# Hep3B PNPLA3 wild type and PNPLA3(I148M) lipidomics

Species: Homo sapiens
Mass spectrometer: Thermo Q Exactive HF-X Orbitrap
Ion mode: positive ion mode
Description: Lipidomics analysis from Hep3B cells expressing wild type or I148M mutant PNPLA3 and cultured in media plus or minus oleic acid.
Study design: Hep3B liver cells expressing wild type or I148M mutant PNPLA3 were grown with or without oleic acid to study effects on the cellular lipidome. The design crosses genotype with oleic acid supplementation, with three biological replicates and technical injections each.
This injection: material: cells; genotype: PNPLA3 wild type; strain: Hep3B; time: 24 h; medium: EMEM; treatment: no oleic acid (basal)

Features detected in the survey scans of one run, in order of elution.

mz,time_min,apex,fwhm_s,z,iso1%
821.5905,13.05,1.4e6,8,-,-
552.5349,13.05,9.6e5,8,-,-
1581.1602,13.07,1.9e6,16,1,61
1516.1258,13.07,1.2e6,19,-,-
775.8384,13.08,2.2e6,6,-,-
302.7906,13.08,8.1e5,13,-,-
1542.1417,13.08,6.6e5,19,-,-
1562.1158,13.10,6.8e6,8,1,84
540.5345,13.10,1.2e6,5,-,-
1550.1154,13.10,1.2e6,6,1,80
836.6626,13.10,7.3e5,9,-,-
653.5492,13.11,3.4e6,7,1,63
777.5635,13.11,1.9e6,10,-,-
214.4129,13.11,1.6e6,14,-,-
848.5572,13.11,7.3e5,16,-,-
1518.1356,13.11,7.1e5,4,-,-
1584.1053,13.11,7.0e5,4,-,-
836.5435,13.11,7.0e5,21,-,-
538.5391,13.11,6.8e5,8,-,-
658.5398,13.12,6.4e6,10,1,48
828.5732,13.12,1.6e6,10,-,-
816.5494,13.12,1.3e6,6,-,-
761.5071,13.12,1.3e6,9,-,-
1589.1341,13.12,8.9e5,6,-,-
684.5554,13.14,4.4e6,8,1,39
732.5889,13.14,1.1e6,11,-,-
641.5130,13.14,1.0e6,6,-,-
663.4949,13.14,9.2e5,7,-,-
1543.1501,13.14,7.1e5,6,-,-
1577.1376,13.14,6.7e5,8,-,-
1283.8191,13.14,6.1e5,11,-,-
858.5976,13.15,1.2e6,14,-,-
679.4696,13.15,1.0e6,3,-,-
778.5653,13.15,8.1e5,10,-,-
516.5137,13.15,4.8e5,4,-,-
799.5443,13.17,1.9e6,8,-,-
707.5404,13.17,1.5e6,48,-,-
815.6253,13.17,1.5e6,21,-,-
829.5779,13.17,9.6e5,10,-,-
760.9754,13.17,5.8e5,11,-,-
832.5814,13.18,5.8e6,10,1,54
733.6209,13.18,5.4e6,12,1,49
798.5407,13.18,2.3e6,21,-,-
821.5885,13.18,1.4e6,6,-,-
1548.1821,13.18,1.1e6,11,-,-
1576.1301,13.18,1.0e6,10,-,-
703.5404,13.18,5.2e5,7,-,-
824.5563,13.20,2.6e6,19,-,-
1546.1805,13.20,2.0e6,12,-,-
751.5937,13.20,1.5e6,14,-,-
816.5751,13.21,2.4e6,30,1,52
812.5437,13.21,1.4e6,51,-,-
793.5639,13.21,7.4e5,18,-,-
850.6314,13.21,6.7e5,9,-,-
550.6284,13.23,1.9e6,13,1,41
1557.1570,13.23,9.6e5,16,-,-
876.5695,13.23,8.4e5,18,-,-
1515.1160,13.23,7.5e5,9,-,-
838.5570,13.23,7.4e5,18,-,-
782.6077,13.23,6.5e5,4,-,-
721.5556,13.23,5.4e5,20,-,-
313.2733,13.24,3.4e6,7,1,23
1513.1039,13.24,2.2e6,8,-,-
551.5030,13.24,2.0e6,7,1,49
566.5500,13.24,1.8e6,8,1,34
794.6046,13.24,1.4e6,12,-,-
1553.1290,13.24,1.0e6,9,-,-
1335.8503,13.24,7.5e5,5,1,89
1526.1132,13.24,7.1e5,8,1,100
810.6665,13.24,5.7e5,4,-,-
776.5703,13.24,5.2e5,7,-,-
753.5486,13.25,4.4e6,7,1,49
1504.1304,13.25,2.9e6,10,1,101
1573.1964,13.25,1.1e6,14,-,-
788.5194,13.25,1.1e6,11,-,-
787.5350,13.25,9.7e5,13,-,-
738.6492,13.25,8.5e5,9,-,-
1511.0865,13.25,8.3e5,4,-,-
750.5281,13.25,7.7e5,9,-,-
1479.1201,13.25,5.8e5,6,-,-
1488.1002,13.27,3.8e6,6,1,96
1531.1502,13.27,3.5e6,9,1,49
1547.1828,13.27,1.7e6,14,-,-
282.2790,13.27,1.4e6,11,-,-
752.5587,13.27,8.1e5,11,-,-
1518.1478,13.27,7.4e5,9,-,-
944.5577,13.27,6.7e5,12,-,-
1534.0880,13.27,5.5e5,9,1,130
716.5523,13.29,9.9e5,7,-,-
1148.7667,13.29,8.0e5,8,1,64
782.5046,13.29,7.7e5,8,-,-
527.4344,13.29,7.5e5,30,-,-
828.5059,13.29,5.9e5,7,-,-
840.5741,13.30,2.5e6,14,1,61
786.5321,13.30,2.1e6,16,-,-
1482.9032,13.30,1.6e6,5,1,96
787.5181,13.30,1.4e6,18,-,-
795.6081,13.30,6.8e5,11,-,-
786.4665,13.30,6.6e5,6,-,-
760.4565,13.30,4.8e5,11,-,-
809.6502,13.31,2.9e6,17,1,44
1574.2029,13.31,6.6e5,11,-,-
768.5848,13.31,6.5e5,11,-,-
785.2315,13.31,5.7e5,5,-,-
830.6377,13.33,1.6e6,20,-,-
825.5593,13.33,1.4e6,18,1,52
804.6212,13.33,1.2e6,23,-,-
794.1062,13.33,7.5e5,15,-,-
781.1810,13.33,7.2e5,20,-,-
870.5512,13.33,5.4e5,13,-,-
793.0895,13.34,1.5e6,13,-,-
779.5639,13.34,1.3e6,15,-,-
908.6213,13.36,4.2e6,6,1,55
891.5956,13.36,1.5e6,6,1,76
918.5409,13.36,4.8e5,7,-,-
631.5655,13.37,4.5e6,7,1,40
831.6403,13.37,9.2e5,17,-,-
913.5771,13.37,7.0e5,5,1,52
771.6359,13.39,1.2e6,13,1,55
1028.9176,13.39,8.7e5,18,1,50
829.6785,13.39,6.9e5,13,1,52
723.5102,13.39,6.4e5,49,-,-
730.6601,13.39,5.2e5,16,-,-
798.5993,13.40,3.8e6,19,1,44
1279.8244,13.40,3.3e6,6,1,66
739.5733,13.40,5.3e5,15,-,-
1349.0582,13.42,1.2e6,8,1,96
408.3681,13.42,4.9e5,23,-,-
818.6056,13.43,2.1e6,19,1,69
825.6182,13.43,1.0e6,24,-,-
579.4382,13.45,4.6e6,6,1,39
680.4800,13.45,1.4e6,66,-,-
848.6165,13.45,1.4e6,9,-,-
781.5558,13.45,8.7e5,78,-,-
703.6546,13.45,5.5e5,75,-,-
558.5089,13.46,6.7e6,6,1,42
523.4719,13.46,4.2e6,6,1,36
686.5742,13.46,1.5e6,6,1,42
1098.9836,13.46,9.1e5,4,1,60
1106.7554,13.46,8.3e5,9,-,-
1119.9140,13.46,8.2e5,5,1,89
691.5267,13.46,7.8e5,7,-,-
1323.0414,13.46,7.5e5,7,1,113
338.3415,13.46,5.7e5,66,-,-
1326.8615,13.46,5.4e5,6,1,80
745.6217,13.48,6.1e6,17,1,49
285.2422,13.48,3.9e6,8,1,21
1309.8356,13.48,8.8e5,8,1,67
762.5269,13.48,5.5e5,5,-,-
1145.9292,13.48,5.1e5,5,1,80
806.5681,13.49,2.4e6,13,1,57
1129.9554,13.51,5.7e6,7,1,77
986.7136,13.51,7.0e5,5,-,-
538.5385,13.51,7.0e5,20,-,-
706.5379,13.53,2.8e6,68,-,-
214.4069,13.53,5.9e5,8,-,-
605.4539,13.54,6.6e6,10,1,35
658.5098,13.54,1.6e6,421,-,-
687.6313,13.54,1.5e6,69,-,-
849.6203,13.54,5.2e5,18,-,-
1080.7400,13.55,2.7e6,6,1,60
1375.0740,13.55,6.5e5,17,-,-
688.5505,13.55,5.9e5,5,-,-
846.6004,13.55,5.9e5,9,-,-
1097.7666,13.55,4.9e5,9,1,63
655.4694,13.57,4.3e6,8,1,43
1205.9858,13.57,2.2e6,6,1,83
617.5124,13.57,2.0e6,7,1,43
751.5938,13.57,1.3e6,14,1,20
1171.9456,13.57,7.0e5,7,1,74
567.4977,13.57,5.2e5,5,-,-
483.4085,13.57,4.9e5,33,-,-
549.4874,13.58,5.4e6,9,1,37
820.5836,13.58,4.4e6,8,1,55
1151.0139,13.58,9.6e5,6,1,82
607.4569,13.58,7.7e5,8,1,33
651.4499,13.58,5.2e5,7,-,-
862.6311,13.60,2.8e6,20,1,62
1253.8082,13.60,1.1e6,5,1,66
361.2732,13.60,9.1e5,7,-,-
658.5956,13.60,7.1e5,63,-,-
1177.0299,13.60,6.5e5,5,1,78
311.2577,13.62,6.6e6,9,1,23
643.5291,13.62,1.7e6,7,1,37
1232.0029,13.62,1.6e6,7,1,76
934.6373,13.62,1.0e6,8,1,65
1181.9866,13.63,5.8e6,9,1,74
718.5740,13.63,5.4e6,17,1,54
339.2891,13.63,4.6e6,11,1,23
681.4844,13.63,3.0e6,13,1,51
702.5409,13.63,2.7e6,16,1,43
524.5401,13.63,1.9e6,6,1,41
214.4107,13.63,8.8e5,19,-,-
593.5131,13.63,7.6e5,8,-,-
1197.9607,13.63,5.6e5,7,1,82
631.4696,13.65,4.9e6,7,1,38
575.5029,13.65,3.1e6,7,1,53
1208.0015,13.65,2.8e6,7,1,70
1530.1450,13.65,7.3e5,8,1,65
419.3153,13.65,5.5e5,68,-,-
